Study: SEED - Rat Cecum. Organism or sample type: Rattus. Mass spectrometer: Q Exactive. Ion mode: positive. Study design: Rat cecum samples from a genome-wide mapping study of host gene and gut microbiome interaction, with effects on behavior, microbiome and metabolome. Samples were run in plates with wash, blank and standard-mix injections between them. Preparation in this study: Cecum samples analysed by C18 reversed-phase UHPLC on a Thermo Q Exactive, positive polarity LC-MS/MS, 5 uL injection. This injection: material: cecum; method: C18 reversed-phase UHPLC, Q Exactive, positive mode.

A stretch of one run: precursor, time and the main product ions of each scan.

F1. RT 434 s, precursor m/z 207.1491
84.9596 100;
102.9702 13;
115.9641 64;
125.9863 19;
133.9742 21;
143.9969 20;
148.1120 8;
149.0595 6;
165.1138 4;
207.1484 66

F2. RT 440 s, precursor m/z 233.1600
65.0565 32;
148.1114 82;
162.1274 100;
168.9464 56;
174.1283 60;
176.1424 42;
191.1540 59

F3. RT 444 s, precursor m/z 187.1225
56.0815 1;
88.0213 12;
122.9643 3;
172.1001 2;
187.1225 100

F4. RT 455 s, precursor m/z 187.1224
86.0255 1;
88.0214 9;
115.9662 1;
122.9640 5;
171.9642 2;
187.1225 100

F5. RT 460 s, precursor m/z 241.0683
226.0995 100

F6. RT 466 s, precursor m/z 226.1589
90.9766 9;
97.1007 5;
129.0673 4;
129.0768 4;
226.1591 100

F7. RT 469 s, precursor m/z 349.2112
53.9088 5;
105.9855 7;
122.1189 6;
184.1198 6;
349.2111 100

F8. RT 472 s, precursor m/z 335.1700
72.9376 5;
74.0744 3;
102.0743 3;
103.9583 3;
185.9601 3;
211.8507 4;
276.8689 4;
283.1139 7;
331.1358 13;
333.1518 35;
335.1661 100

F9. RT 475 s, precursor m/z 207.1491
84.9597 20;
115.9639 100;
133.9746 28;
148.1122 10;
162.1284 4;
165.1139 4;
165.9908 4;
184.0016 5;
207.1491 54

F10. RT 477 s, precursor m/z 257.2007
140.0681 11;
149.9396 6;
173.9890 7;
198.1268 6;
257.2007 100

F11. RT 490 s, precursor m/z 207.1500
84.9597 10;
115.9639 100;
133.9746 27;
148.1118 15;
165.9907 8;
184.0015 8;
207.1492 54

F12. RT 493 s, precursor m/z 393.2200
199.0733 4;
307.1351 16;
309.1499 28;
310.7364 4;
311.1654 25;
325.1476 4;
327.1628 7;
329.1764 100;
330.1801 16;
347.1873 34;
364.3590 4

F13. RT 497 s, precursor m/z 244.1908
56.9095 100

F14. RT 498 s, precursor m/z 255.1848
74.9343 4;
83.8897 4;
100.0296 4;
255.1854 100

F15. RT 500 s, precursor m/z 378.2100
333.1496 6;
335.1669 39;
336.1716 4;
337.1816 100;
338.1859 6;
355.1928 69;
356.1960 13;
378.2096 4

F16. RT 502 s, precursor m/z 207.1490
84.9599 4;
115.9639 100;
133.9744 28;
148.1118 14;
165.9918 7;
184.0022 9;
207.1490 55

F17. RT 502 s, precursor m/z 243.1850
83.8867 4;
243.1852 100

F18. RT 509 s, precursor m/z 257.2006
87.9771 4;
173.9894 4;
198.1282 3;
242.1784 3;
257.2013 100

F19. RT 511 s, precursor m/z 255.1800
182.1791 100;
215.9921 90

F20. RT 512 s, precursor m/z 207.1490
115.9640 100;
133.9747 30;
148.1118 18;
165.9908 9;
184.0016 11;
207.1490 70

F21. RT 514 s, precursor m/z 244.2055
87.0358 8;
113.8873 9;
145.0326 8;
187.1354 10;
244.2090 100

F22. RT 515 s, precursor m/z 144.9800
62.9294 21;
103.9555 13;
121.9660 100

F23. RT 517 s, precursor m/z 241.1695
88.0963 3;
241.1697 100

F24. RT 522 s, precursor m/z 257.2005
87.9771 4;
88.0639 3;
90.9969 3;
122.9914 2;
173.9879 4;
186.1137 3;
190.9244 2;
214.9110 2;
257.2009 100

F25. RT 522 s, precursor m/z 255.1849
59.0082 2;
83.9482 2;
95.9716 3;
114.9471 3;
255.1854 100

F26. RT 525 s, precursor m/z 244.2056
74.9660 5;
89.9239 5;
224.9561 5;
244.2084 100

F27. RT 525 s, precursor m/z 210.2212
116.1076 4;
117.9598 5;
119.9574 17;
128.9506 75;
146.9611 52;
152.0066 7;
168.0765 5;
210.2216 100

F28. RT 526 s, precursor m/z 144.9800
62.9294 17;
103.9554 11;
121.9660 100;
144.9819 5

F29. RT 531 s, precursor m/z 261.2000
121.9289 29;
162.1277 32;
175.9182 24;
176.1438 42;
202.1592 100

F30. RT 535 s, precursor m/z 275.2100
125.9925 5;
192.9734 6;
216.1752 10;
233.9711 5;
275.2113 100
